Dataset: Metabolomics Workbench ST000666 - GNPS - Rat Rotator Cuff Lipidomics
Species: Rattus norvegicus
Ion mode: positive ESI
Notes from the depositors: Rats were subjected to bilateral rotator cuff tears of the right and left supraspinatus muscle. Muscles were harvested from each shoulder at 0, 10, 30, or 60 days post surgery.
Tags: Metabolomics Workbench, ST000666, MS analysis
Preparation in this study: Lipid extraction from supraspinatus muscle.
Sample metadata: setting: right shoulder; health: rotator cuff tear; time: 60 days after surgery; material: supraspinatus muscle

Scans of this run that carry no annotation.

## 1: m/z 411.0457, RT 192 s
[195.036,0.07] [217.018,1.00] [371.055,0.12] [411.047,0.13]

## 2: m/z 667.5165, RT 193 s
[217.018,0.19] [309.211,0.12] [323.225,0.03] [327.221,0.17] [341.234,0.03] [345.233,0.02] [367.282,0.01] [369.273,0.01] [383.248,0.04] [411.046,0.14] [429.045,0.01] [519.288,0.01] [547.313,0.01] [561.128,0.01] [561.311,0.02] [561.326,0.01] [587.054,0.02] [605.064,0.03] [605.157,0.01] [607.491,0.02] [649.507,0.01] [667.519,1.00]

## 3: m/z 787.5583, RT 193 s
[309.211,0.08] [327.222,0.20] [341.236,0.03] [383.249,0.05] [411.045,0.03] [443.268,0.15] [667.517,1.00] [727.549,0.05] [787.559,0.21]

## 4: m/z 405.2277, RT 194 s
[195.034,0.17] [211.032,0.05] [323.226,0.72] [341.237,1.00] [359.247,0.06] [364.250,0.07] [405.229,0.31]

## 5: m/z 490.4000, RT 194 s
[59.064,0.10] [145.085,0.08] [195.037,0.10] [211.028,0.04] [323.226,0.50] [341.236,1.00] [341.268,0.04] [355.240,0.03] [359.249,0.04] [364.253,0.06] [405.227,0.24] [405.257,0.03] [405.278,0.03] [405.339,0.07] [423.274,0.03] [490.397,0.11]

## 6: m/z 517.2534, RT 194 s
[59.061,0.02] [146.876,0.04] [148.887,0.06] [195.038,0.04] [217.020,0.02] [232.983,0.11] [250.993,0.14] [269.005,0.17] [341.240,0.08] [359.257,0.02] [387.314,0.04] [389.251,0.01] [405.224,0.01] [407.269,0.02] [414.361,0.02] [423.275,0.02] [434.270,0.02] [449.357,0.02] [456.934,0.01] [459.282,0.02] [475.219,0.02] [490.200,0.01] [490.251,0.01] [490.388,0.03] [490.402,0.11] [491.021,0.02] [515.677,0.01] [517.253,1.00]

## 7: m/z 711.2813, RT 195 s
[195.035,0.16] [310.996,0.05] [329.006,0.12] [342.917,0.04] [353.046,0.03] [371.054,0.70] [427.012,0.30] [445.020,0.45] [517.250,0.03] [565.086,0.04] [565.362,1.00] [711.281,0.57]

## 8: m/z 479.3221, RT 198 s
[59.064,0.04] [188.107,0.07] [203.117,0.04] [216.138,0.11] [231.150,0.06] [333.158,0.05] [361.192,0.04] [372.193,0.03] [375.207,0.26] [377.223,0.11] [415.376,0.05] [416.254,0.06] [418.258,0.08] [433.285,1.00] [443.370,0.08] [461.382,0.17] [479.324,0.10]

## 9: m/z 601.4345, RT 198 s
[59.063,0.12] [336.290,0.03] [375.201,0.02] [377.222,0.02] [413.320,0.30] [415.370,0.04] [425.368,0.02] [433.285,0.11] [443.370,0.07] [461.382,0.24] [479.256,0.03] [479.320,0.07] [479.349,0.03] [479.390,0.52] [481.220,0.03] [525.372,0.10] [541.236,0.03] [543.379,0.11] [601.434,1.00]

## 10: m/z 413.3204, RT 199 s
[59.063,0.10] [146.874,0.11] [148.889,0.23] [149.075,0.05] [217.018,0.18] [218.023,0.09] [219.023,0.09] [232.983,0.38] [250.995,0.43] [269.002,0.83] [287.009,0.12] [293.003,0.58] [297.206,0.18] [301.149,0.08] [311.013,1.00] [311.049,0.05] [329.026,0.13] [335.234,0.08] [336.289,0.11] [353.023,0.14] [353.061,0.19] [353.235,0.63] [371.073,0.09] [371.240,0.10] [371.270,0.04] [378.347,0.10] [395.333,0.08] [413.319,0.91]

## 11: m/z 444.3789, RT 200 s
[59.063,0.76] [151.074,0.10] [165.092,0.06] [184.068,0.03] [191.107,0.03] [250.994,0.10] [269.005,0.26] [287.020,0.05] [293.001,0.04] [297.208,0.10] [310.216,0.05] [311.016,0.32] [313.222,0.03] [325.028,0.04] [327.227,0.04] [328.223,0.09] [329.019,0.04] [353.060,0.06] [353.239,0.20] [370.971,0.04] [371.247,0.07] [409.309,0.12] [413.226,0.03] [413.263,0.55] [413.322,0.17] [413.372,0.04] [427.305,0.12] [444.379,1.00]

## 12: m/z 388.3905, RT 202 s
[58.069,0.01] [91.054,0.01] [116.968,0.01] [129.054,0.01] [194.055,0.02] [195.036,0.28] [196.036,0.01] [221.138,0.01] [247.240,0.02] [259.190,0.02] [265.249,0.02] [296.331,0.14] [309.279,0.16] [310.993,0.01] [353.304,0.02] [371.053,0.04] [371.229,0.04] [371.316,0.10] [388.394,1.00]

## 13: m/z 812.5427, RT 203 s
[184.073,0.12] [442.369,0.03] [460.380,0.08] [478.389,0.15] [616.172,0.05] [617.178,0.19] [618.003,0.03] [618.181,0.67] [753.465,0.02] [794.527,0.06] [812.540,1.00]

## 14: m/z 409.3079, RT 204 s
[109.100,0.02] [133.102,0.02] [135.080,0.02] [135.116,0.02] [149.132,0.04] [151.075,0.52] [161.132,0.04] [163.074,0.04] [163.111,0.02] [165.091,0.03] [175.074,0.03] [177.090,0.05] [189.089,0.04] [189.165,0.03] [191.107,0.24] [195.032,0.04] [203.107,0.04] [203.179,0.09] [205.120,0.03] [217.125,0.05] [259.170,0.03] [271.245,0.02] [285.192,0.02] [349.243,0.06] [367.261,0.04] [391.308,0.02] [391.358,0.02] [409.309,1.00]

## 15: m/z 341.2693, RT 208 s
[99.008,0.08] [117.018,0.09] [214.954,0.03] [229.141,0.07] [284.295,1.00] [341.274,0.08]

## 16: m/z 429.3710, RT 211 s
[165.090,0.09] [195.035,0.46] [268.948,0.05] [310.997,0.07] [329.006,0.15] [353.044,0.03] [371.054,1.00] [429.372,0.31]

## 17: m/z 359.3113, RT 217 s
[57.074,0.09] [59.063,0.04] [71.086,0.04] [95.086,0.07] [256.967,0.07] [257.966,0.06] [267.268,0.37] [274.974,0.10] [275.980,0.13] [285.282,0.15] [292.986,0.06] [297.278,0.11] [298.959,0.05] [299.010,0.13] [317.020,0.10] [341.260,0.04] [341.306,1.00] [342.101,0.06] [359.313,0.31]

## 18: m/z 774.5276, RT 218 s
[184.074,0.25] [267.268,0.02] [317.016,0.01] [341.305,0.11] [359.200,0.01] [359.316,0.03] [359.370,0.03] [390.283,0.01] [534.232,0.01] [615.506,0.01] [634.396,0.02] [714.141,0.01] [714.215,0.01] [738.508,0.07] [756.515,0.21] [774.528,1.00]

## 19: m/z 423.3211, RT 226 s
[365.318,0.04] [383.330,0.18] [401.342,1.00] [423.324,0.15]

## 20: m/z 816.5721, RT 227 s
[184.073,0.15] [185.076,0.01] [401.342,0.02] [423.276,0.01] [423.330,0.02] [676.451,0.01] [716.483,0.01] [758.570,0.01] [780.537,0.01] [798.560,0.14] [813.991,0.01] [816.569,1.00]

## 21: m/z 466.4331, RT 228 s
[59.062,0.28] [165.090,0.23] [167.069,0.27] [177.089,0.05] [195.037,0.08] [214.956,0.10] [221.159,0.06] [227.181,0.08] [231.136,0.08] [250.981,0.04] [259.173,0.04] [325.190,0.10] [343.263,0.13] [359.025,0.08] [360.146,0.08] [360.252,0.24] [360.288,0.49] [360.313,0.28] [383.275,0.10] [409.350,0.11] [427.357,0.48] [445.034,0.06] [445.242,0.06] [445.291,0.08] [445.325,0.25] [445.368,1.00] [445.396,0.07] [466.435,0.24]

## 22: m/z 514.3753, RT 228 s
[163.073,0.24] [163.111,0.20] [313.288,0.49] [321.243,0.17] [331.303,0.93] [349.314,0.59] [359.294,0.47] [360.292,0.80] [375.337,0.22] [377.305,0.72] [391.325,0.81] [409.330,0.98] [427.357,0.34] [437.329,0.24] [445.282,0.20] [445.338,0.64] [445.362,0.87] [449.380,0.20] [466.305,0.31] [466.344,0.16] [466.371,0.33] [466.414,0.24] [466.446,0.24] [479.344,0.41] [479.362,0.17] [497.345,0.95] [497.360,0.20] [514.380,1.00]

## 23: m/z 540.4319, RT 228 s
[215.142,0.04] [327.202,0.17] [331.294,0.08] [331.318,0.06] [333.319,0.09] [349.309,0.07] [359.305,0.05] [360.289,0.08] [375.334,0.04] [377.314,0.11] [391.319,0.09] [393.337,0.05] [409.331,0.17] [423.372,0.06] [427.348,0.12] [431.380,0.06] [433.360,0.07] [437.329,0.09] [466.327,0.05] [466.369,0.05] [469.380,0.06] [497.344,0.16] [497.369,0.05] [514.319,0.04] [514.381,0.40] [514.420,0.14] [514.445,0.04] [540.429,1.00]

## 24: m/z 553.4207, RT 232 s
[59.063,0.22] [165.091,0.01] [319.301,0.03] [327.200,0.02] [336.327,0.06] [363.319,0.01] [379.357,0.10] [381.335,0.02] [391.970,0.01] [403.356,0.03] [407.353,0.03] [417.340,0.01] [421.366,0.12] [423.385,0.02] [428.365,0.09] [431.351,0.03] [433.370,0.02] [435.358,0.01] [449.361,0.06] [467.371,0.07] [467.391,0.02] [477.358,0.09] [495.368,0.08] [512.309,0.02] [512.356,0.02] [512.399,0.18] [551.665,0.02] [553.422,1.00]

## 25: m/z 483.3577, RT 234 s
[59.063,0.21] [167.069,0.01] [178.113,0.01] [195.036,0.01] [240.146,0.01] [249.161,0.01] [283.175,0.02] [284.179,0.02] [347.339,0.01] [363.256,0.01] [372.943,0.01] [417.161,0.01] [417.367,0.03] [425.303,0.04] [427.347,0.01] [440.958,0.01] [441.287,0.01] [441.984,0.01] [445.372,0.07] [459.386,0.01] [466.382,0.02] [466.430,0.01] [477.250,0.01] [477.309,0.04] [477.393,0.25] [477.439,0.01] [481.836,0.01] [483.358,1.00]

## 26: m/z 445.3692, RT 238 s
[151.075,0.06] [165.091,0.43] [167.070,0.10] [189.124,0.05] [191.106,0.07] [203.107,0.05] [203.148,0.05] [205.123,0.11] [231.138,0.11] [291.231,0.06] [299.203,0.11] [315.305,0.06] [333.312,0.10] [341.249,0.05] [347.254,0.05] [351.323,0.11] [351.342,0.05] [359.029,0.05] [361.318,0.06] [395.350,0.06] [399.359,0.06] [403.351,0.12] [417.371,0.10] [423.326,0.83] [427.355,0.28] [439.344,0.28] [441.333,0.34] [445.367,1.00]

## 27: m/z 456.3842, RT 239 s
[149.132,0.03] [189.163,0.04] [315.304,0.17] [317.318,0.07] [333.315,0.42] [335.331,0.07] [343.297,0.04] [351.324,0.55] [361.311,0.17] [377.340,0.04] [379.319,0.11] [395.352,0.09] [421.329,0.09] [423.328,0.05] [427.356,0.05] [439.341,1.00] [445.319,0.05] [445.366,0.19]

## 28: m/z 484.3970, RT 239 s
[315.303,0.06] [317.326,0.03] [333.312,0.14] [343.301,0.04] [351.323,0.27] [361.314,0.07] [395.351,0.09] [417.330,0.22] [421.335,0.09] [424.257,0.05] [439.343,0.45] [445.359,0.05] [449.418,0.03] [456.363,0.15] [461.249,0.04] [461.323,1.00] [461.391,0.04] [484.395,0.49]

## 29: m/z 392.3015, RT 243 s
[149.023,1.00] [150.026,0.46] [167.034,0.13] [168.037,0.06] [280.162,0.06] [324.327,0.05]

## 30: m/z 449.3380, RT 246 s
[59.063,1.00] [165.095,0.05] [166.092,0.04] [195.037,0.05] [203.106,0.06] [255.001,0.19] [339.291,0.20] [339.310,0.03] [388.963,0.03] [391.286,0.16] [409.331,0.52] [409.360,0.06] [413.266,0.18] [426.382,0.05] [427.300,0.06] [427.362,0.06] [431.027,0.08] [436.323,0.05] [444.339,0.12] [444.385,0.77] [449.333,0.94]
